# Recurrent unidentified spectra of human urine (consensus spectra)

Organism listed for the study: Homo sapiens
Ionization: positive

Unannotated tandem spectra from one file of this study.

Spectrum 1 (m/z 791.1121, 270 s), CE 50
{"x": [128.9846, 144.9796, 162.9901, 208.0269, 226.0375, 236.0220, 250.0376, 262.0377, 278.0326, 296.0431], "height": [4, 9, 5, 100, 37, 4, 15, 5, 28, 4]}

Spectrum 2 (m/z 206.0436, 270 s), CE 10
{"x": [177.9674, 182.9705, 206.0436], "height": [1, 1, 100]}

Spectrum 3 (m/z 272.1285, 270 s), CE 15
{"x": [159.0280, 218.0701, 272.1284], "height": [1, 1, 100]}

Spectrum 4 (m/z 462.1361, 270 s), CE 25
{"x": [112.0506, 154.0612], "height": [15, 100]}

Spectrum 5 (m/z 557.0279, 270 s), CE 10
{"x": [388.9850, 401.0368, 406.9959, 557.0275], "height": [5, 1, 6, 100]}

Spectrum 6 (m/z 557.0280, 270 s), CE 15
{"x": [248.9740, 326.9849, 344.9954, 370.9749, 388.9852, 399.0059, 401.0389, 406.9959, 417.0165, 557.0277], "height": [5, 8, 9, 8, 36, 12, 7, 29, 6, 100]}

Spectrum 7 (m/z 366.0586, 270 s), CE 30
{"x": [128.9852, 144.9802, 162.9908, 208.0276, 226.0382, 236.0227, 250.0382, 262.0383, 278.0333, 296.0439], "height": [7, 10, 7, 100, 44, 6, 25, 9, 41, 6]}

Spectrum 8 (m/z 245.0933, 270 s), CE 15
{"x": [125.0701, 181.0956, 245.0931], "height": [2, 100, 7]}

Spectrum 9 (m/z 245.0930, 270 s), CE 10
{"x": [125.0701, 181.0956, 245.0932], "height": [2, 100, 8]}

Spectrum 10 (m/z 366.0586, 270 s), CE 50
{"x": [56.9642, 98.9748, 110.9748, 116.9854, 126.9697, 128.9854, 144.9803, 162.9909, 208.0277, 226.0383], "height": [10, 9, 7, 7, 8, 12, 23, 14, 100, 37]}

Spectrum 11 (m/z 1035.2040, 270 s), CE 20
{"x": [223.9969, 264.9998, 291.0156, 381.0110, 382.0189, 383.0232, 400.0297, 532.0750, 533.0788, 557.0439], "height": [17, 6, 6, 29, 100, 8, 25, 65, 7, 3]}

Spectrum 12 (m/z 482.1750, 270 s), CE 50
{"x": [70.0653, 84.0444, 107.0856, 112.0371, 114.0662, 116.0705, 167.0316, 213.1235, 231.0435, 256.0794], "height": [31, 3, 5, 100, 3, 5, 4, 10, 4, 59]}

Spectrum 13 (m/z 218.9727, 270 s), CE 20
{"x": [56.9652, 61.0400, 136.9206, 154.9308, 172.0954, 172.9413, 190.9517, 195.9573, 200.0902, 213.9676], "height": [8, 37, 21, 37, 28, 100, 86, 38, 17, 25]}

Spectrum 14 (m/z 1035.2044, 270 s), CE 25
{"x": [223.9964, 264.9994, 266.0071, 278.0072, 291.0152, 381.0103, 382.0185, 383.0226, 400.0293, 532.0743], "height": [74, 10, 4, 5, 6, 15, 100, 7, 28, 11]}

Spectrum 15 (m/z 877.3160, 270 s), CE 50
{"x": [261.0942, 277.0894, 347.0951, 407.1527, 423.1472, 439.1423, 569.2055, 585.1994], "height": [17, 100, 7, 3, 78, 71, 5, 11]}

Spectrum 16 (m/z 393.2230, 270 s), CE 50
{"x": [69.0327, 72.0800, 84.0800, 86.0957, 114.0906, 150.0907, 154.0857, 180.1014, 198.1120, 216.1226], "height": [13, 71, 20, 16, 16, 100, 15, 20, 28, 52]}

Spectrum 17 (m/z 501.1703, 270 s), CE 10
{"x": [247.1288, 411.0471, 429.0568, 457.1396, 501.1698], "height": [1, 2, 2, 1, 100]}

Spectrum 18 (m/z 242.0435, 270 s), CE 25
{"x": [108.0415, 114.0656, 152.0307], "height": [4, 13, 100]}

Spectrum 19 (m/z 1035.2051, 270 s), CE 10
{"x": [152.0662, 381.0112, 532.0747, 533.0782, 557.0435, 558.0466, 708.1072, 709.1114], "height": [3, 3, 100, 10, 50, 4, 23, 4]}

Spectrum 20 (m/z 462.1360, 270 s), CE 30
{"x": [112.0506, 154.0612], "height": [30, 100]}

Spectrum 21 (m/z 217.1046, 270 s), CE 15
{"x": [217.1046], "height": [100]}

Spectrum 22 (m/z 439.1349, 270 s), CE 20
{"x": [68.0495, 114.0551, 132.0446, 150.0552, 265.0500, 283.0604, 301.0709, 439.1354], "height": [2, 100, 12, 8, 3, 7, 3, 4]}

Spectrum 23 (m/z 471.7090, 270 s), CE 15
{"x": [181.0605, 199.0712, 217.0819, 245.0769, 246.0800, 316.1140, 462.9519, 467.2057, 467.4572, 471.7081], "height": [8, 8, 76, 100, 8, 12, 9, 19, 15, 60]}

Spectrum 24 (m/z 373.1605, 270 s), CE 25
{"x": [104.9907, 116.9908, 152.0692, 153.0726, 196.0334, 197.0369, 221.0022, 222.0057, 283.1223, 327.1121], "height": [11, 12, 100, 12, 64, 40, 37, 19, 8, 22]}

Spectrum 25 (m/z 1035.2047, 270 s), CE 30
{"x": [223.9966, 224.9994, 264.9995, 266.0074, 278.0074, 291.0153, 294.0024, 381.0103, 382.0187, 400.0294], "height": [100, 3, 8, 6, 5, 3, 3, 3, 32, 8]}

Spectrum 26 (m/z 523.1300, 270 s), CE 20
{"x": [273.0597], "height": [100]}

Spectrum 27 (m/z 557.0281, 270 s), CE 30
{"x": [152.9861, 170.9967, 189.0074, 230.9638, 243.0178, 248.9744, 266.9849, 268.9643, 313.0238, 341.0183], "height": [15, 64, 56, 76, 17, 100, 19, 15, 15, 19]}

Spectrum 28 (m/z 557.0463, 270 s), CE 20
{"x": [223.9989, 265.0019, 278.0097, 291.0176, 292.9969, 294.0046, 381.0132, 382.0202, 383.0281, 400.0316], "height": [28, 58, 23, 23, 8, 12, 100, 42, 12, 9]}

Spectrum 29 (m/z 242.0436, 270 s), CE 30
{"x": [83.0490, 108.0416, 114.0656, 129.0538, 136.0748, 152.0307], "height": [3, 8, 38, 3, 3, 100]}

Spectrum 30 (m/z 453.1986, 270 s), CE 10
{"x": [227.1029, 453.1985], "height": [100, 13]}

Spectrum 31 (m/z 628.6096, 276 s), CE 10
{"x": [245.0770, 628.6089], "height": [1, 100]}

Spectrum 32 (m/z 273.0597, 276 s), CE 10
{"x": [159.0279, 273.0597], "height": [9, 100]}

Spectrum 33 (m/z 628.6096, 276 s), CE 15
{"x": [217.0822, 245.0771, 316.1143, 373.1356, 422.2253, 547.2524, 547.5862, 622.6053, 622.9390, 628.6090], "height": [8, 17, 5, 2, 1, 4, 2, 1, 1, 100]}

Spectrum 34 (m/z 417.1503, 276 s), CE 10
{"x": [90.0545, 152.0702, 153.0735, 241.0703, 241.1071, 328.1024, 417.1497], "height": [18, 100, 5, 15, 3, 17, 13]}

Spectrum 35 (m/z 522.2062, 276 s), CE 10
{"x": [182.1340, 204.0855, 273.0596, 284.7587, 303.0948, 304.0987, 320.1827, 349.8713, 478.7422, 512.7903], "height": [2, 3, 100, 2, 16, 21, 10, 2, 2, 2]}

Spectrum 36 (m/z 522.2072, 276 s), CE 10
{"x": [273.0599, 303.0960, 304.0992], "height": [100, 6, 7]}

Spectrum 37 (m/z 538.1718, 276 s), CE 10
{"x": [53.9718, 57.9542, 86.0817, 178.2140, 208.2581, 300.8532, 344.9284, 439.6686, 447.9613, 538.1719], "height": [2, 3, 3, 4, 3, 3, 4, 3, 3, 100]}

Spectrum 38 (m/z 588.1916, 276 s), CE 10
{"x": [303.0952, 308.0854], "height": [100, 56]}

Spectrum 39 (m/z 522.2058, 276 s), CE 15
{"x": [242.0994, 303.0949], "height": [3, 100]}

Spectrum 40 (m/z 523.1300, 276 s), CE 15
{"x": [273.0595, 303.0953, 304.0986, 320.1815], "height": [100, 4, 5, 2]}

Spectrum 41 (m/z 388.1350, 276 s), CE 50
{"x": [84.0804, 85.0281, 110.0597, 152.0703, 153.0735, 181.0761, 209.0710, 210.0745, 237.0657, 238.0693], "height": [5, 7, 34, 100, 5, 9, 28, 10, 16, 7]}

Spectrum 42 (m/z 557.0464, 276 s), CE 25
{"x": [152.0681, 223.9984, 265.0013, 266.0083, 278.0092, 291.0171, 292.9964, 294.0042, 381.0128, 382.0203], "height": [10, 53, 100, 11, 41, 27, 13, 17, 54, 29]}

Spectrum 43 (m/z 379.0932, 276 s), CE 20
{"x": [275.0706, 276.0546, 293.0811, 294.0414, 294.0652, 312.0521, 335.1033, 337.0706, 355.0814, 379.0900], "height": [18, 19, 100, 7, 8, 3, 3, 9, 8, 4]}

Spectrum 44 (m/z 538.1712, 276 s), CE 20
{"x": [178.2245, 276.0766, 288.9174, 364.1202, 408.1073, 426.2397, 446.1596, 494.1826, 520.1625, 538.1721], "height": [6, 7, 4, 4, 6, 4, 5, 4, 10, 100]}

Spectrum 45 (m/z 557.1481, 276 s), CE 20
{"x": [277.0364, 293.0435, 294.0421, 338.0324, 383.0898, 411.0725, 478.1161, 522.1057, 539.1319, 557.1440], "height": [25, 38, 100, 44, 30, 18, 36, 19, 44, 47]}

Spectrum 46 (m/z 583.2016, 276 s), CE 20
{"x": [147.0185, 303.0956, 489.1181, 503.1339], "height": [2, 100, 3, 3]}

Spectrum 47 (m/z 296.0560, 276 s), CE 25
{"x": [84.9600, 117.0853, 134.0604, 208.0286, 211.0043, 218.0130, 226.9990, 229.0148, 236.0235, 254.0340], "height": [9, 7, 11, 7, 21, 6, 53, 12, 100, 28]}

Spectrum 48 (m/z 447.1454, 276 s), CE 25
{"x": [149.0234, 220.0602, 228.0577, 273.0598, 293.0891, 301.0866, 366.1182, 374.1157, 429.0978, 447.1444], "height": [4, 9, 19, 5, 35, 57, 15, 100, 4, 29]}

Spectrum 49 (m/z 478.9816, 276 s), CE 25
{"x": [151.0608, 152.0686, 222.0034, 223.9989, 265.0017, 266.0095, 278.0097, 291.0177, 294.0045, 382.0210], "height": [11, 100, 5, 71, 34, 7, 20, 10, 8, 11]}

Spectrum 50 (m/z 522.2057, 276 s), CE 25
{"x": [242.0998, 276.0755, 286.0684, 303.0950, 428.1219], "height": [3, 2, 2, 100, 3]}

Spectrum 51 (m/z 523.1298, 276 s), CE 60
{"x": [134.0600, 137.0458, 159.0277, 193.0029, 222.1236, 231.0240, 236.0473, 284.7067, 371.4421, 480.1913], "height": [4, 5, 100, 4, 4, 4, 4, 4, 4, 4]}

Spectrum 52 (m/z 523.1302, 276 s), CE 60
{"x": [84.0444, 134.0601, 159.0279, 164.0226, 193.0035, 208.9760, 273.0608, 281.9158, 379.8914, 432.2268], "height": [7, 8, 100, 8, 6, 7, 6, 6, 6, 6]}

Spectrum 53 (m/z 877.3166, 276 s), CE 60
{"x": [137.0457, 264.9688, 277.0893, 423.1474, 437.4530, 439.1432, 444.3423, 449.1226, 570.8610, 786.5864], "height": [7, 6, 100, 20, 6, 24, 8, 7, 6, 6]}

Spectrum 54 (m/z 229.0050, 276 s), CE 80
{"x": [56.9650, 61.9507, 63.9425, 70.0653, 80.9453, 98.9558, 115.9823, 116.9664, 130.9820, 158.9882], "height": [14, 3, 3, 8, 19, 13, 6, 100, 2, 8]}

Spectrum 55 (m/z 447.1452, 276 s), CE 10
{"x": [85.1014, 197.0421, 220.1177, 253.8403, 271.0816, 273.0597, 374.1148, 390.1350, 401.4579, 447.1447], "height": [1, 2, 1, 1, 9, 4, 3, 1, 1, 100]}

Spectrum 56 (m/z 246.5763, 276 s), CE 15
{"x": [118.0322, 129.0663, 152.0710, 171.0445, 180.0498, 189.0551, 202.0626, 208.0286, 223.9999, 229.0509], "height": [2, 4, 19, 100, 94, 17, 2, 5, 4, 2]}

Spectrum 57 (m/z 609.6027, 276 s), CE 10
{"x": [162.0660, 178.2267, 229.2309, 249.9354, 263.8229, 381.3931, 431.9852, 437.7715, 558.9042, 609.6026], "height": [4, 4, 4, 4, 4, 4, 4, 4, 4, 100]}

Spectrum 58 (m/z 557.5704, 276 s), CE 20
{"x": [88.0396, 181.0608, 199.0718, 217.0824, 218.0859, 245.0773, 246.0803, 316.1147, 354.1665, 557.5687], "height": [5, 7, 7, 72, 5, 100, 8, 17, 4, 8]}

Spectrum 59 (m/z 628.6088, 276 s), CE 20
{"x": [178.2268, 217.0822, 245.0771, 246.0805, 316.1133, 373.1353, 547.2535, 622.6052, 622.9432, 628.6096], "height": [8, 59, 100, 8, 20, 9, 10, 10, 6, 70]}

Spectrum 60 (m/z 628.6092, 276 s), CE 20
{"x": [199.0717, 217.0821, 245.0771, 246.0808, 316.1143, 373.1367, 422.2258, 547.2535, 547.5870, 628.6097], "height": [5, 48, 100, 7, 24, 7, 6, 11, 16, 60]}

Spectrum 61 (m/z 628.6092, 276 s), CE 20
{"x": [217.0821, 245.0772, 246.0809, 316.1136, 373.1363, 422.2261, 523.5755, 547.2529, 547.5892, 628.6093], "height": [57, 100, 6, 20, 6, 8, 6, 18, 5, 69]}

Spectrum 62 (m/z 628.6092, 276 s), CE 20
{"x": [217.0821, 245.0772, 246.0806, 316.1143, 373.1355, 547.2532, 547.5884, 622.6097, 622.9429, 628.6094], "height": [54, 100, 9, 18, 6, 9, 10, 6, 5, 58]}

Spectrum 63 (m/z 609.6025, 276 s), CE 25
{"x": [181.0609, 199.0715, 217.0823, 218.0853, 245.0772, 316.1134, 355.0708, 504.5675, 528.2458, 528.5821], "height": [12, 12, 76, 7, 100, 9, 14, 7, 9, 9]}

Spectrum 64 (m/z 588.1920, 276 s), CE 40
{"x": [84.0809, 127.0390, 129.1023, 152.0316, 169.0588, 176.0432, 286.0699, 286.0925, 303.0952, 387.9599], "height": [3, 19, 4, 4, 4, 100, 6, 7, 34, 4]}

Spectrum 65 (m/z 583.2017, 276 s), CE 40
{"x": [123.0527, 151.0475, 152.0320, 169.0582, 178.2281, 258.0737, 275.0703, 276.0540, 286.0682, 303.0951], "height": [9, 6, 4, 8, 5, 4, 7, 9, 18, 100]}

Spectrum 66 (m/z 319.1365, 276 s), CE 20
{"x": [273.2215, 319.1366], "height": [1, 100]}

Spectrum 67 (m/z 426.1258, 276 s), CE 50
{"x": [85.0283, 110.0713, 136.0620, 160.0279, 162.0773, 226.0160], "height": [2, 2, 100, 3, 3, 3]}

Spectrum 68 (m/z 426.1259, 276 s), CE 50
{"x": [70.0652, 85.0284, 134.0604, 136.0619, 160.0281, 226.0156, 227.0197, 230.0482, 250.1071, 276.0531], "height": [2, 3, 7, 100, 2, 4, 3, 2, 3, 2]}

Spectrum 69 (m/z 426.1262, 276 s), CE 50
{"x": [134.0598, 136.0619], "height": [4, 100]}

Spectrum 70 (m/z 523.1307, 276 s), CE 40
{"x": [110.0716, 159.0281, 273.0600], "height": [2, 100, 72]}

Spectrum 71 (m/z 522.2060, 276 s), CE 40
{"x": [123.0530, 151.0477, 152.0316, 169.0581, 178.2252, 242.0996, 276.0755, 286.0687, 295.1139, 303.0952], "height": [9, 6, 4, 7, 9, 5, 7, 19, 4, 100]}

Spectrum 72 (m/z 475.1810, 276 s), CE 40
{"x": [110.0715, 191.0814, 249.0851, 313.1871, 356.8763, 375.9789, 432.0861, 439.1482, 441.4417, 462.9711], "height": [4, 3, 100, 3, 3, 3, 3, 3, 3, 3]}

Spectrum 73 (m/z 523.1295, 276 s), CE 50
{"x": [159.0277, 273.0594], "height": [100, 15]}

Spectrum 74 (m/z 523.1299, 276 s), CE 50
{"x": [82.9575, 126.1609, 134.0598, 155.8223, 159.0279, 246.1408, 273.0593, 291.6938, 315.1528, 421.7218], "height": [4, 4, 5, 3, 100, 4, 14, 4, 3, 3]}

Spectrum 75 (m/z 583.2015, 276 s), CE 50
{"x": [123.0531, 151.0477, 152.0317, 169.0582, 178.2269, 258.0739, 275.0698, 276.0544, 286.0683, 303.0954], "height": [43, 27, 21, 20, 13, 22, 12, 38, 32, 100]}

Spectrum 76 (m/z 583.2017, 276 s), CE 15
{"x": [303.0953], "height": [100]}

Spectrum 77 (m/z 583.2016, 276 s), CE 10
{"x": [303.0953], "height": [100]}

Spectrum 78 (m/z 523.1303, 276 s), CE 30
{"x": [159.0279, 273.0595, 304.0988], "height": [23, 100, 3]}

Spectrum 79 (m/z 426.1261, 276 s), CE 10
{"x": [136.0618, 232.0830, 426.1259], "height": [2, 7, 100]}

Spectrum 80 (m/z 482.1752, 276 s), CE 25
{"x": [112.0371, 213.1236, 249.0849, 256.0794, 310.1765], "height": [6, 3, 4, 100, 4]}

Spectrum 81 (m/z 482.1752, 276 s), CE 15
{"x": [249.0848, 256.0794, 306.1370, 310.1764], "height": [3, 100, 3, 3]}

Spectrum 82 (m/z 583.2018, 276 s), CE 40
{"x": [123.0531, 151.0480, 152.0319, 169.0586, 258.0741, 275.0706, 276.0547, 286.0689, 293.0812, 303.0954], "height": [9, 4, 6, 7, 3, 6, 9, 20, 3, 100]}

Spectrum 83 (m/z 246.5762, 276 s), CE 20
{"x": [134.0604, 152.0710, 171.0445, 180.0497, 189.0550, 205.0388, 208.0286, 223.9995, 226.0392, 229.0505], "height": [3, 29, 76, 100, 23, 4, 16, 4, 7, 3]}

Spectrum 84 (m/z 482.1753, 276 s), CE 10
{"x": [249.0850, 256.0794, 482.1732], "height": [2, 100, 8]}

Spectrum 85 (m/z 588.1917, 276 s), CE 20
{"x": [127.0390, 176.0432, 286.0923, 303.0953, 308.0854], "height": [2, 19, 3, 100, 68]}

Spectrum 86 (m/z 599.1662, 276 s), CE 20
{"x": [275.0704, 293.0812, 318.9936, 337.0706, 360.1232, 409.1073, 447.1195, 511.1868, 555.1762, 599.1668], "height": [33, 22, 5, 6, 35, 100, 5, 41, 26, 78]}

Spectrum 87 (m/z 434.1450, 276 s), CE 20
{"x": [258.1127, 434.1450], "height": [38, 100]}

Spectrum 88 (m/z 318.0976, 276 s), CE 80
{"x": [56.9649, 83.9759, 101.9864, 117.9814, 119.9969, 128.0020, 146.0126, 164.0231, 174.0075, 182.0337], "height": [100, 22, 12, 5, 6, 6, 17, 29, 8, 5]}

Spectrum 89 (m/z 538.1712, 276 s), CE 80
{"x": [56.9650, 116.0020, 128.0021, 134.0126, 142.0177, 146.0126, 155.9970, 160.0282, 164.0231, 174.0074], "height": [66, 17, 20, 15, 21, 61, 12, 26, 100, 24]}

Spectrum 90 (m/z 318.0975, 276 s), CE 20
{"x": [237.0409, 258.0650, 276.0756, 294.0862, 295.0463, 299.0916, 318.0983], "height": [2, 5, 100, 9, 12, 2, 4]}

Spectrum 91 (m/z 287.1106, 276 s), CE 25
{"x": [140.0165, 193.0472, 198.0223, 259.0749, 287.1104], "height": [1, 1, 1, 1, 100]}

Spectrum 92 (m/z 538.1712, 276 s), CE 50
{"x": [146.0126, 164.0232, 200.0595, 218.0701, 228.0544, 258.0650, 275.0704, 276.0545, 276.0754, 294.0651], "height": [43, 72, 31, 61, 45, 56, 60, 100, 67, 31]}

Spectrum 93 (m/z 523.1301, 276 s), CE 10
{"x": [273.0596, 304.0987, 523.1330], "height": [100, 5, 8]}

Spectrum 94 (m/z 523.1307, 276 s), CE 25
{"x": [159.0279, 273.0598, 304.0983], "height": [7, 100, 2]}

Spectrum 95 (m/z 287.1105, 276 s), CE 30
{"x": [138.0371, 140.0165, 193.0474, 198.0220, 208.0280, 241.0638, 259.0749, 287.1102], "height": [1, 2, 1, 1, 1, 1, 1, 100]}

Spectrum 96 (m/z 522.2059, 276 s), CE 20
{"x": [242.0999, 303.0954, 428.1238], "height": [2, 100, 4]}

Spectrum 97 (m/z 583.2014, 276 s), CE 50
{"x": [123.0531, 151.0479, 152.0320, 169.0585, 227.0228, 258.0743, 275.0703, 276.0544, 286.0686, 303.0952], "height": [46, 34, 30, 24, 10, 16, 11, 42, 31, 100]}

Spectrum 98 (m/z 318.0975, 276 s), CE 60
{"x": [56.9650, 83.9759, 128.0021, 146.0126, 155.9969, 164.0231, 174.0075, 182.0336, 210.0439, 228.0544], "height": [30, 12, 22, 63, 14, 100, 26, 9, 7, 9]}

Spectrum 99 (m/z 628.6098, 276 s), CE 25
{"x": [88.0396, 181.0611, 199.0717, 217.0822, 245.0772, 246.0808, 316.1143, 547.2528, 547.5869, 628.6093], "height": [6, 12, 11, 81, 100, 8, 15, 8, 6, 11]}

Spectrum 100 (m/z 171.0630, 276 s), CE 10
{"x": [89.0712, 171.0630], "height": [1, 100]}

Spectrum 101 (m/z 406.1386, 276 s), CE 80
{"x": [56.9650, 83.9759, 101.9864, 119.9969, 128.0020, 146.0125, 155.9969, 164.0231, 174.0074, 182.0337], "height": [92, 23, 14, 7, 18, 59, 16, 100, 27, 10]}

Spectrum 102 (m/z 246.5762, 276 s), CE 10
{"x": [77.0059, 129.0662, 152.0711, 171.0446, 180.0498, 189.0551, 205.0009, 223.9998, 224.0105, 229.0515], "height": [3, 3, 17, 88, 100, 19, 3, 3, 3, 4]}

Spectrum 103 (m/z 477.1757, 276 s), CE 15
{"x": [178.2275, 276.0751, 345.0613, 347.1126, 459.1640, 477.1753], "height": [1, 2, 3, 4, 3, 100]}

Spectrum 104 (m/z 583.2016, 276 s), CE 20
{"x": [303.0955, 489.1185], "height": [100, 3]}

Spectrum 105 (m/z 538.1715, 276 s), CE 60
{"x": [128.0022, 146.0127, 164.0232, 174.0076, 210.0440, 218.0702, 228.0546, 234.0439, 276.0546, 294.0653], "height": [14, 52, 100, 17, 14, 25, 31, 15, 51, 21]}

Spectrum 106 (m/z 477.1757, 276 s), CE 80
{"x": [56.9649, 83.9759, 101.9862, 128.0020, 146.0125, 155.9967, 164.0231, 174.0075, 182.0337, 228.0544], "height": [45, 12, 5, 16, 54, 12, 100, 24, 10, 12]}

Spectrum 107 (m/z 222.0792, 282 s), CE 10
{"x": [88.0386, 90.0542, 91.0576, 112.0387, 116.0336, 130.0494, 185.1001, 203.1108, 204.1123, 222.0798], "height": [18, 63, 27, 6, 6, 100, 22, 65, 9, 16]}

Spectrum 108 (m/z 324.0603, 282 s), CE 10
{"x": [130.0499, 192.0175, 210.0190, 264.0302, 264.0827, 276.0300, 304.1087, 307.0764, 318.9711, 324.0602], "height": [1, 17, 2, 1, 1, 2, 2, 1, 1, 100]}

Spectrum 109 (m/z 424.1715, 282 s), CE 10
{"x": [98.9236, 286.1186, 290.9913, 293.0997, 304.1294, 322.0681, 364.0114, 388.1500, 406.1597, 424.1679], "height": [4, 14, 26, 4, 6, 4, 7, 6, 4, 100]}

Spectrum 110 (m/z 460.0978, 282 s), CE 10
{"x": [166.0725, 268.0786, 460.0974], "height": [1, 2, 100]}

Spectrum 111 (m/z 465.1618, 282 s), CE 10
{"x": [114.0662, 122.8961, 127.0325, 233.1573, 295.0197, 302.7963, 352.1032, 382.9404, 412.0196, 465.1609], "height": [96, 4, 4, 4, 4, 4, 16, 5, 3, 100]}

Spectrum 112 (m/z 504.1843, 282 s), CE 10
{"x": [80.9749, 114.0664, 185.1884, 230.9080, 303.0949, 319.2555, 391.1247, 459.1339, 485.0266, 504.1841], "height": [3, 13, 2, 2, 3, 2, 5, 3, 2, 100]}

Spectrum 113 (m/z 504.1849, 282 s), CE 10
{"x": [114.0665, 155.1537, 193.0695, 204.8633, 368.0959, 391.1254, 456.9234, 481.0116, 482.5275, 504.1842], "height": [12, 2, 2, 2, 2, 6, 2, 2, 2, 100]}

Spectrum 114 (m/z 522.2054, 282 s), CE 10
{"x": [242.0991, 303.0948], "height": [3, 100]}

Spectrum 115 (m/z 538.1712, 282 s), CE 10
{"x": [68.0739, 119.9772, 167.9941, 169.1239, 222.2048, 231.7355, 294.8768, 399.8426, 497.9097, 538.1714], "height": [3, 3, 2, 3, 3, 2, 3, 3, 2, 100]}

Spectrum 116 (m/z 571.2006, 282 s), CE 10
{"x": [154.0614, 216.9994, 286.1038], "height": [74, 2, 100]}

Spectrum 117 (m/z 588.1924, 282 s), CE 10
{"x": [153.8599, 194.0860, 240.2012, 303.0950, 308.0853, 421.0959, 525.5742, 547.2604, 567.1953, 574.0103], "height": [4, 4, 4, 100, 69, 4, 4, 4, 4, 4]}

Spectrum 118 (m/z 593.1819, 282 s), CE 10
{"x": [118.9726, 178.2267, 308.0851, 308.1064, 383.9062, 440.7990, 501.8888, 522.8345, 550.0099, 584.1287], "height": [3, 3, 100, 4, 3, 3, 3, 3, 3, 3]}
